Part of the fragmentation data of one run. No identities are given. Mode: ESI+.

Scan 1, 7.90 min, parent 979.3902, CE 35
TALL (> 33 %): 120.0803 / 147.0760 / 178.2918 / 248.1235 / 416.2131 / 702.3401 / 977.6055 / 977.7189 / 977.8262
MEDIUM (8–33 %): 136.0752 / 178.2819 / 398.2027 / 417.2155 / 440.2137 / 585.2510 / 594.2581 / 977.4958 / 979.3881

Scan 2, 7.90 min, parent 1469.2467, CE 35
TALL (> 33 %): 1469.2434
MEDIUM (8–33 %): 248.1235 / 416.2135 / 440.2136
SHORT (≤ 8 %): 120.0803 / 129.1017 / 136.0752 / 147.0759 / 163.2101 / 163.2289 / 163.2473 / 163.2659 / 163.2845 / 169.0966 / 178.2846 / 216.0974 / 230.1129 / 270.1443 / 398.2026 / 417.2166 / 422.2030 / 1466.4050

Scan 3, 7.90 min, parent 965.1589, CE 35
TALL (> 33 %): 120.0803 / 178.2878 / 288.1548 / 963.2637 / 963.3756 / 963.6001 / 965.1526
MEDIUM (8–33 %): 136.0752 / 938.0543 / 951.2781 / 952.2624 / 952.3760 / 960.3070 / 963.4923

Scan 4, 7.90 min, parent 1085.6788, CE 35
TALL (> 33 %): 136.0752 / 149.6070 / 149.6174 / 288.1550 / 1071.1702 / 1083.7982 / 1083.9263 / 1085.6715
MEDIUM (8–33 %): 120.0803 / 149.5972 / 149.6273 / 169.0964 / 270.1442 / 440.2130 / 1081.5490 / 1084.0499

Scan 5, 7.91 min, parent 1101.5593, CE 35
TALL (> 33 %): 120.0803 / 178.2845 / 178.2945 / 248.1233 / 416.2134
MEDIUM (8–33 %): 136.0752 / 147.0759 / 417.2146 / 440.2143 / 702.3386

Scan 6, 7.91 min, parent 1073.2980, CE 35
TALL (> 33 %): 178.2911 / 187.1077 / 1073.2997
MEDIUM (8–33 %): 120.0805 / 129.1020 / 136.0754 / 440.2148 / 1047.9115 / 1050.1631 / 1071.0492 / 1071.1752 / 1071.3077 / 1071.5529

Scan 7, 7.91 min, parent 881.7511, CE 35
TALL (> 33 %): 120.0803 / 178.2865 / 416.2125 / 879.9484 / 880.2468 / 881.7473
MEDIUM (8–33 %): 136.0750 / 147.0759 / 248.1237 / 702.3384 / 814.2385 / 859.4956 / 865.1526 / 870.3808 / 875.4135 / 879.5277 / 880.0427 / 880.1445

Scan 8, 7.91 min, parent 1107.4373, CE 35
TALL (> 33 %): 149.6100 / 149.6204 / 416.2127 / 1105.0524 / 1107.4325
MEDIUM (8–33 %): 120.0803 / 136.0752 / 147.0759 / 149.5999 / 149.6302 / 248.1236 / 440.2122 / 1102.6796 / 1104.8113 / 1105.1846 / 1105.3015 / 1105.6859

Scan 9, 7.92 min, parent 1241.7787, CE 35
TALL (> 33 %): 178.2847 / 288.1548 / 1241.7740
MEDIUM (8–33 %): 120.0803 / 129.1016 / 136.0751 / 137.9258 / 169.0965 / 178.2945 / 440.2122 / 1223.0553 / 1224.3348 / 1229.2924 / 1234.7751
SHORT (≤ 8 %): 137.9097 / 141.1015 / 270.1444 / 1210.2750 / 1224.4791 / 1233.6217 / 1235.3516 / 1239.1936

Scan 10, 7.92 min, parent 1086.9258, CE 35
TALL (> 33 %): 120.0803 / 178.2825 / 178.2924 / 288.1549 / 1071.2086 / 1083.9210 / 1084.2992 / 1084.9379 / 1086.9269
MEDIUM (8–33 %): 129.1017 / 136.0751 / 169.0967 / 440.2142 / 1071.4193 / 1081.9843 / 1084.0568 / 1084.4202

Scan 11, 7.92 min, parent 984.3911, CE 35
TALL (> 33 %): 416.2133 / 984.3869
MEDIUM (8–33 %): 120.0802 / 136.0751 / 147.0759 / 149.6009 / 149.6090 / 149.6173 / 149.6253 / 248.1234 / 702.3401 / 981.9420 / 982.1619 / 982.3901 / 982.5004 / 982.7224

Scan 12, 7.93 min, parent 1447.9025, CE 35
TALL (> 33 %): 1447.8992
MEDIUM (8–33 %): 129.1018 / 288.1548 / 440.2130
SHORT (≤ 8 %): 120.0803 / 136.0751 / 141.1017 / 149.5974 / 149.6068 / 149.6165 / 149.6262 / 160.8574 / 160.8758 / 160.8944 / 169.0966 / 270.1441 / 422.2033 / 1352.1827 / 1398.1704 / 1401.5363 / 1442.1692 / 1445.3896

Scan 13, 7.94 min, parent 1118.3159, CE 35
TALL (> 33 %): 178.2915 / 416.2132 / 1118.3143
MEDIUM (8–33 %): 120.0803 / 129.1017 / 136.0752 / 138.0544 / 178.2816 / 248.1235 / 398.2023 / 417.2160 / 1080.7582 / 1105.0137 / 1108.9309 / 1110.1658 / 1113.9098 / 1114.0474 / 1115.6691 / 1115.8182 / 1115.9357 / 1116.0759 / 1116.4364

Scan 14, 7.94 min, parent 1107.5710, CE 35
TALL (> 33 %): 178.2892 / 416.2131 / 1105.3103 / 1107.5592
MEDIUM (8–33 %): 120.0804 / 136.0753 / 147.0760 / 248.1231 / 702.3381 / 1091.9421 / 1098.7533 / 1101.2656 / 1104.9393 / 1105.0593 / 1105.1876 / 1105.5626 / 1105.9346

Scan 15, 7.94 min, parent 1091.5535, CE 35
TALL (> 33 %): 120.0803 / 149.6058 / 149.6161 / 149.6263 / 288.1551 / 1088.6825 / 1089.4318 / 1089.5662 / 1091.5530
MEDIUM (8–33 %): 129.1018 / 136.0753 / 149.5961 / 149.6353 / 1055.1688 / 1089.0538 / 1089.1741

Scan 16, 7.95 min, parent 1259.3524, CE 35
TALL (> 33 %): 1259.3500
MEDIUM (8–33 %): 416.2133
SHORT (≤ 8 %): 120.0803 / 129.1017 / 136.0751 / 139.9108 / 139.9264 / 139.9424 / 139.9583 / 139.9741 / 147.0760 / 248.1235 / 270.1441 / 398.2022 / 417.2157 / 422.2025 / 440.2130 / 1169.9691 / 1243.6357 / 1252.9319 / 1256.9180 / 1257.0623

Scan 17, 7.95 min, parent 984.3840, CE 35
TALL (> 33 %): 120.0804 / 136.0751 / 149.6003 / 149.6105 / 149.6208 / 149.6304 / 416.2131 / 946.4009 / 972.2103 / 973.0734 / 979.0385 / 982.3845 / 982.4960 / 984.3864
MEDIUM (8–33 %): 975.3280 / 982.6061

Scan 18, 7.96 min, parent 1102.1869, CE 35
TALL (> 33 %): 416.2132 / 1102.1836
MEDIUM (8–33 %): 120.0803 / 136.0751 / 147.0759 / 178.2847 / 178.2946 / 248.1235 / 398.2027 / 440.2133 / 702.3417 / 1099.6820 / 1100.0601 / 1100.1848

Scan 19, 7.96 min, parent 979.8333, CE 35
TALL (> 33 %): 178.2916 / 416.2132 / 979.8291
MEDIUM (8–33 %): 120.0803 / 136.0752 / 147.0759 / 248.1237 / 417.2166 / 702.3401 / 977.6065 / 977.8270 / 977.9397 / 978.0508 / 978.1642

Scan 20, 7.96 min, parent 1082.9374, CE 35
TALL (> 33 %): 416.2138 / 1080.8120 / 1082.9365
MEDIUM (8–33 %): 120.0803 / 136.0752 / 147.0760 / 248.1235 / 417.2166 / 440.2132 / 702.3417 / 1080.4348 / 1080.5604 / 1080.6825 / 1080.9355 / 1081.0614

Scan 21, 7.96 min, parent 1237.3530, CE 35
TALL (> 33 %): 1237.3534
MEDIUM (8–33 %): 178.2877 / 416.2135
SHORT (≤ 8 %): 120.0803 / 129.1017 / 136.0752 / 137.4822 / 137.4980 / 137.5140 / 137.5299 / 137.5457 / 147.0759 / 169.0965 / 248.1235 / 270.1443 / 398.2025 / 417.2163 / 422.2027 / 440.2137 / 1231.3458 / 1235.2166 / 1235.3577

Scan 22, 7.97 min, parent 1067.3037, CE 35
TALL (> 33 %): 120.0803 / 136.0753 / 178.2898 / 288.1553 / 1064.6783 / 1064.8051 / 1064.9314 / 1065.0547 / 1067.3070
MEDIUM (8–33 %): 270.1447 / 440.2142 / 1062.5502 / 1064.5485 / 1065.1796

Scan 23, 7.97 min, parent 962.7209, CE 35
TALL (> 33 %): 120.0802 / 136.0753 / 147.0760 / 178.2908 / 416.2133 / 960.6052 / 960.7187 / 960.8302 / 960.9424 / 961.1714 / 962.7178
MEDIUM (8–33 %): 248.1232 / 702.3406 / 888.5718 / 960.4094

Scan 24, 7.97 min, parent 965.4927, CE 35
TALL (> 33 %): 120.0803 / 136.0751 / 178.2856 / 288.1549 / 926.9047 / 962.2657 / 962.9822 / 963.8228 / 963.9415 / 965.4968
MEDIUM (8–33 %): 840.4324 / 952.2007 / 955.1984 / 961.8661 / 963.7085

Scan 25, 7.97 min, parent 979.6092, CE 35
TALL (> 33 %): 178.2927 / 416.2128 / 977.7195 / 977.8289 / 977.9404 / 978.0517 / 979.6077
MEDIUM (8–33 %): 120.0803 / 136.0752 / 147.0759 / 178.2826 / 248.1234 / 702.3403 / 965.1915 / 975.8083 / 977.4919 / 977.6102

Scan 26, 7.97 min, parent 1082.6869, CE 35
TALL (> 33 %): 120.0803 / 136.0752 / 147.0759 / 416.2131 / 1080.6809 / 1080.8069 / 1080.9342 / 1082.6807
MEDIUM (8–33 %): 248.1233 / 270.1443 / 440.2123 / 702.3403 / 1080.3138 / 1080.4360

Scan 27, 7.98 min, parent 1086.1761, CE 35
TALL (> 33 %): 178.2890 / 288.1550 / 1083.5604 / 1086.1779
MEDIUM (8–33 %): 120.0804 / 136.0752 / 574.2816 / 1071.4188 / 1080.5698 / 1082.4689 / 1083.7977 / 1083.9216 / 1084.1754

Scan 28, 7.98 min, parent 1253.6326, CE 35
TALL (> 33 %): 1242.0632 / 1242.2069 / 1242.3499 / 1242.4930 / 1242.6385 / 1242.7826
MEDIUM (8–33 %): 178.2917 / 416.2130 / 1241.9207 / 1242.9237
SHORT (≤ 8 %): 120.0802 / 129.1017 / 136.0753 / 138.0536 / 248.1235 / 440.2122 / 1241.7767

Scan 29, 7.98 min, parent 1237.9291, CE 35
TALL (> 33 %): 1237.9260
MEDIUM (8–33 %): 149.6091 / 149.6195 / 248.1232 / 416.2131
SHORT (≤ 8 %): 120.0803 / 129.1018 / 136.0752 / 137.4980 / 137.5141 / 137.5300 / 147.0760 / 149.5991 / 149.6295 / 270.1444 / 398.2026 / 417.2166 / 440.2131 / 1221.8260 / 1235.2006 / 1235.4882 / 1235.6356

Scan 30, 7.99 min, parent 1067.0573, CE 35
TALL (> 33 %): 136.0753 / 178.2911 / 288.1550 / 1064.5518 / 1064.6770 / 1065.1758 / 1067.0522
MEDIUM (8–33 %): 120.0803 / 129.1019 / 178.2816 / 1041.9489 / 1054.9155 / 1064.3994 / 1064.8060 / 1065.2981

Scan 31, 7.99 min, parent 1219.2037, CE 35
TALL (> 33 %): 1219.2017
MEDIUM (8–33 %): 288.1552
SHORT (≤ 8 %): 120.0803 / 129.1016 / 135.4657 / 135.4814 / 136.0752 / 141.1018 / 169.0965 / 178.2923 / 270.1437 / 440.2125 / 826.9623 / 1137.0337 / 1167.8698 / 1172.0436 / 1199.7762 / 1199.9495 / 1210.3831 / 1212.6200 / 1212.7749 / 1214.7728

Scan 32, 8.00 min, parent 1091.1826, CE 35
TALL (> 33 %): 120.0804 / 136.0751 / 149.6005 / 149.6106 / 149.6207 / 416.2133 / 1086.5521 / 1088.8184 / 1088.9314 / 1091.1736
MEDIUM (8–33 %): 129.1018 / 147.0762 / 149.6305 / 204.0861 / 1043.9014 / 1071.0602 / 1082.5314 / 1088.6670

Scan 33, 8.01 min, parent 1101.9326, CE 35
TALL (> 33 %): 178.2904 / 416.2134 / 1101.9314
MEDIUM (8–33 %): 120.0803 / 129.1018 / 136.0753 / 147.0759 / 248.1237 / 398.2028 / 440.2137 / 702.3391 / 1097.4529 / 1097.9298 / 1099.3075 / 1099.5565 / 1099.9292 / 1100.0557 / 1100.1895

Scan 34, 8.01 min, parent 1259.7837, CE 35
TALL (> 33 %): 1259.7811
MEDIUM (8–33 %): 248.1234 / 416.2133 / 440.2125
SHORT (≤ 8 %): 120.0803 / 129.1017 / 136.0752 / 139.9265 / 139.9423 / 139.9582 / 147.0759 / 178.2867 / 230.1126 / 270.1441 / 398.2018 / 417.2168 / 1244.7939 / 1248.0543 / 1254.8915 / 1255.8912 / 1257.4862 / 1257.6411

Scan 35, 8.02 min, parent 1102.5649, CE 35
TALL (> 33 %): 120.0803 / 416.2132 / 1099.9316 / 1100.0586 / 1102.5604
MEDIUM (8–33 %): 129.1017 / 136.0752 / 147.0760 / 248.1235 / 417.2162 / 440.2133 / 702.3394 / 1099.6836 / 1099.8060 / 1100.1820 / 1100.4324

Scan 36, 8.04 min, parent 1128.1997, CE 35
TALL (> 33 %): 120.0803 / 136.0752 / 149.6016 / 149.6119 / 149.6221 / 149.6318 / 204.0863 / 248.1240 / 274.0917 / 416.2130 / 1125.6506
MEDIUM (8–33 %): 138.0546 / 147.0759 / 149.5927 / 186.0757 / 398.2031 / 417.2131 / 1046.7225 / 1095.2429 / 1115.5737 / 1126.2477

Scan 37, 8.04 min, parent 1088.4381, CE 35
TALL (> 33 %): 120.0803 / 147.0760 / 248.1237 / 416.2138 / 702.3414 / 1088.4264
MEDIUM (8–33 %): 130.0494 / 136.0752 / 270.1445 / 398.2030 / 417.2165 / 645.3200 / 684.3306 / 703.3460 / 815.4240 / 1081.8093 / 1082.5420 / 1082.6851 / 1083.8693 / 1085.3054 / 1086.5040 / 1086.8605

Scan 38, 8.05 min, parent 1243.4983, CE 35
TALL (> 33 %): 248.1237 / 416.2137 / 1243.4877
MEDIUM (8–33 %): 120.0803 / 130.0494 / 136.0752 / 147.0760 / 178.2927 / 270.1444 / 398.2031 / 417.2168 / 645.3202 / 702.3412 / 703.3445 / 815.4250 / 944.4683 / 1239.7072 / 1240.0063
SHORT (≤ 8 %): 138.1646 / 138.1805 / 178.2828 / 1240.5096

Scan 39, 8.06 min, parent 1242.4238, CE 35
TALL (> 33 %): 248.1236 / 416.2138
MEDIUM (8–33 %): 120.0803 / 130.0494 / 136.0752 / 138.0296 / 138.0374 / 138.0452 / 138.0532 / 147.0760 / 149.6092 / 149.6178 / 270.1442 / 398.2027 / 417.2166 / 684.3300 / 702.3413 / 815.4250 / 944.4694 / 1237.2103 / 1238.1956 / 1240.2073

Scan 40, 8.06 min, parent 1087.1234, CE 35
TALL (> 33 %): 120.0803 / 147.0759 / 178.2872 / 248.1234 / 416.2136 / 702.3409
MEDIUM (8–33 %): 130.0493 / 136.0751 / 270.1439 / 398.2036 / 417.2167 / 684.3298 / 703.3434 / 815.4273 / 944.4669 / 1083.7501 / 1084.6746 / 1085.1201 / 1085.2494 / 1087.1288

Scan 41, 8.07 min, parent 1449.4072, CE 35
TALL (> 33 %): 416.2135
MEDIUM (8–33 %): 147.0759 / 178.2921 / 248.1236 / 270.1441 / 398.2028 / 417.2166 / 544.2709 / 702.3406 / 815.4262 / 1445.4984 / 1447.8958
SHORT (≤ 8 %): 161.0157 / 161.0249 / 161.0342 / 161.0434 / 178.2821 / 230.1134 / 944.4665 / 1337.6753 / 1444.0919 / 1444.7279

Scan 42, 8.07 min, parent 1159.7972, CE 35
TALL (> 33 %): 178.2847 / 248.1235 / 416.2132 / 702.3415
MEDIUM (8–33 %): 120.0803 / 130.0495 / 136.0752 / 147.0759 / 178.2946 / 270.1441 / 398.2024 / 417.2157 / 544.2726 / 1152.4738 / 1153.7892 / 1154.5083 / 1155.4344 / 1157.6211 / 1158.1724

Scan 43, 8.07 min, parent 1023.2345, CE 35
TALL (> 33 %): 120.0803 / 136.0752 / 147.0760 / 178.2844 / 248.1233 / 416.2133 / 702.3401
MEDIUM (8–33 %): 178.2943 / 398.2023 / 417.2164 / 703.3427 / 815.4244 / 1018.1653 / 1021.1069 / 1021.2391 / 1021.4689

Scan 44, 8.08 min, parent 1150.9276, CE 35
TALL (> 33 %): 120.0803 / 136.0752 / 149.6023 / 149.6127 / 149.6225 / 248.1239 / 288.1549 / 416.2135 / 702.3390 / 1146.1115 / 1147.9360 / 1148.2585
MEDIUM (8–33 %): 147.0758 / 149.6327 / 169.0967 / 270.1439 / 1132.0325 / 1141.0516 / 1147.0621 / 1147.2523 / 1148.1216

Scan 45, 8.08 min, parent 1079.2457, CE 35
TALL (> 33 %): 120.0802 / 136.0751 / 147.0759 / 178.2853 / 288.1548 / 416.2131
MEDIUM (8–33 %): 169.0966 / 178.2949 / 248.1233 / 270.1445 / 398.2023 / 417.2159 / 702.3415 / 1075.6077 / 1076.2762 / 1076.7240

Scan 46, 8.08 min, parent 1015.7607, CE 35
TALL (> 33 %): 120.0803 / 136.0753 / 178.2898 / 288.1552 / 416.2131
MEDIUM (8–33 %): 147.0760 / 248.1236 / 270.1443 / 398.2028 / 556.2721 / 574.2818 / 702.3404 / 1010.2401 / 1011.6116 / 1013.3983 / 1013.7101 / 1014.1057

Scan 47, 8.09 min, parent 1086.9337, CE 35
TALL (> 33 %): 120.0803 / 147.0759 / 149.6111 / 149.6215 / 248.1236 / 416.2133 / 702.3408
MEDIUM (8–33 %): 130.0494 / 136.0753 / 149.5919 / 149.6013 / 149.6314 / 178.2888 / 398.2032 / 417.2169 / 815.4268 / 1084.3081 / 1084.5026 / 1085.3187

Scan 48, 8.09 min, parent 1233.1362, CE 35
TALL (> 33 %): 120.0803 / 178.2834 / 178.2934 / 248.1234 / 288.1549 / 416.2130
MEDIUM (8–33 %): 136.0751 / 137.0131 / 137.0289 / 137.0366 / 147.0757 / 169.0966 / 270.1438 / 398.2028 / 702.3387 / 1226.9294 / 1227.5483 / 1227.7056 / 1228.2267 / 1230.7819 / 1231.0066 / 1231.1892

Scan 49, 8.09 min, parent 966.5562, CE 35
TALL (> 33 %): 120.0802 / 136.0750 / 147.0759 / 178.2844 / 178.2943 / 248.1233 / 416.2129 / 702.3384
MEDIUM (8–33 %): 130.0493 / 398.2020 / 417.2159 / 544.2705 / 958.3569 / 962.3130 / 962.9274 / 963.9337 / 964.1512 / 964.6035

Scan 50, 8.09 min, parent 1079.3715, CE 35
TALL (> 33 %): 178.2859 / 288.1549 / 416.2132
MEDIUM (8–33 %): 120.0804 / 136.0753 / 147.0759 / 178.2957 / 417.2155 / 702.3399 / 1070.1146 / 1074.5529 / 1074.7864 / 1075.4333 / 1075.5656 / 1076.3658 / 1077.2346 / 1077.6667

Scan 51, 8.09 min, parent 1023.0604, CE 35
TALL (> 33 %): 120.0802 / 136.0751 / 147.0759 / 248.1234 / 416.2130
MEDIUM (8–33 %): 130.0494 / 149.5969 / 149.6064 / 149.6167 / 149.6267 / 398.2026 / 417.2162 / 544.2706 / 702.3404 / 1012.8536 / 1017.7433 / 1019.9513 / 1020.7081 / 1021.2205 / 1021.3340 / 1021.4098

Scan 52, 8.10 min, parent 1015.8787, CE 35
TALL (> 33 %): 120.0803 / 136.0753 / 288.1549 / 416.2133 / 1015.8727
MEDIUM (8–33 %): 147.0759 / 248.1234 / 270.1439 / 398.2029 / 417.2157 / 556.2719 / 574.2811 / 702.3405 / 1005.8033 / 1011.5219 / 1012.0380 / 1012.4705 / 1012.8242 / 1013.5345

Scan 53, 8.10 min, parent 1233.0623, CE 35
TALL (> 33 %): 178.2848 / 288.1548 / 416.2133
MEDIUM (8–33 %): 120.0803 / 136.0753 / 147.0759 / 169.0966 / 178.2946 / 248.1232 / 270.1440 / 398.2030 / 417.2151 / 702.3388 / 1214.1581 / 1217.1390 / 1221.9254 / 1223.6440 / 1225.5562 / 1226.9042 / 1228.7007 / 1229.0233 / 1230.0823

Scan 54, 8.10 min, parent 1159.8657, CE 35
TALL (> 33 %): 416.2130 / 702.3403 / 1159.8663
MEDIUM (8–33 %): 120.0803 / 130.0494 / 136.0752 / 147.0760 / 149.6040 / 149.6144 / 149.6247 / 248.1235 / 270.1438 / 398.2030 / 417.2161 / 944.4657 / 1134.1677 / 1150.6923 / 1154.5938 / 1154.9904 / 1155.7090 / 1156.6127 / 1156.7961

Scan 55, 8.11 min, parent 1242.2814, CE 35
TALL (> 33 %): 178.2872 / 248.1234 / 416.2133
MEDIUM (8–33 %): 120.0803 / 136.0751 / 138.0295 / 138.0372 / 138.0453 / 138.0533 / 147.0759 / 270.1441 / 398.2027 / 417.2162 / 702.3404 / 815.4238 / 944.4686 / 1233.1992 / 1235.0353 / 1236.8550 / 1237.1378 / 1238.3538 / 1239.9755

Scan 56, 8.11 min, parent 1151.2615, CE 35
TALL (> 33 %): 120.0803 / 136.0752 / 178.2919 / 248.1238 / 288.1549 / 416.2134 / 702.3411 / 1144.9929 / 1147.2280 / 1148.0504
MEDIUM (8–33 %): 147.0761 / 270.1441 / 1139.7679 / 1141.3833 / 1145.2494 / 1146.6141 / 1146.7712 / 1149.2856

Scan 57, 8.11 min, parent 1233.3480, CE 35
TALL (> 33 %): 149.6098 / 288.1550 / 416.2133 / 1229.7938 / 1233.3357
MEDIUM (8–33 %): 120.0802 / 136.0753 / 137.0292 / 137.0369 / 147.0759 / 149.5996 / 149.6199 / 149.6301 / 169.0965 / 248.1234 / 270.1444 / 417.2167 / 702.3416 / 1228.1342 / 1228.4194 / 1228.9069 / 1229.0795

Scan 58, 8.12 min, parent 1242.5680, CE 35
TALL (> 33 %): 248.1237 / 416.2139 / 702.3421
MEDIUM (8–33 %): 120.0803 / 136.0753 / 138.0375 / 138.0455 / 138.0533 / 147.0760 / 178.2835 / 178.2935 / 270.1442 / 398.2029 / 417.2166 / 703.3435 / 815.4267 / 944.4709 / 1234.0675 / 1237.2852 / 1238.1986 / 1239.0961 / 1240.9558

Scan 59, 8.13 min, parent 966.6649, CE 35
TALL (> 33 %): 120.0803 / 136.0752 / 147.0760 / 178.2876 / 248.1234 / 416.2130 / 702.3400 / 966.6617
MEDIUM (8–33 %): 130.0495 / 398.2025 / 703.3413 / 923.0563 / 962.4333 / 962.8820

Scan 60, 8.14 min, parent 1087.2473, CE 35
TALL (> 33 %): 120.0803 / 136.0752 / 147.0759 / 248.1233 / 416.2130 / 702.3400 / 1082.8229 / 1084.3005
MEDIUM (8–33 %): 130.0492 / 178.2854 / 417.2166 / 645.3179 / 703.3445 / 1068.6111 / 1077.2373 / 1078.9956 / 1082.4395 / 1084.4414 / 1084.7521 / 1084.9932 / 1085.2540

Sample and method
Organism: Homo sapiens
Acquired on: Thermo Orbitrap Fusion Lumos Tribrid
Material: bone marrow serum
Time: day 28 after CAR T infusion
Clinical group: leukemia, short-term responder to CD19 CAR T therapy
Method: reversed-phase positive
Treatment: CD19 CAR T cell therapy
Sample: sample source: Bone marrow serum
Study: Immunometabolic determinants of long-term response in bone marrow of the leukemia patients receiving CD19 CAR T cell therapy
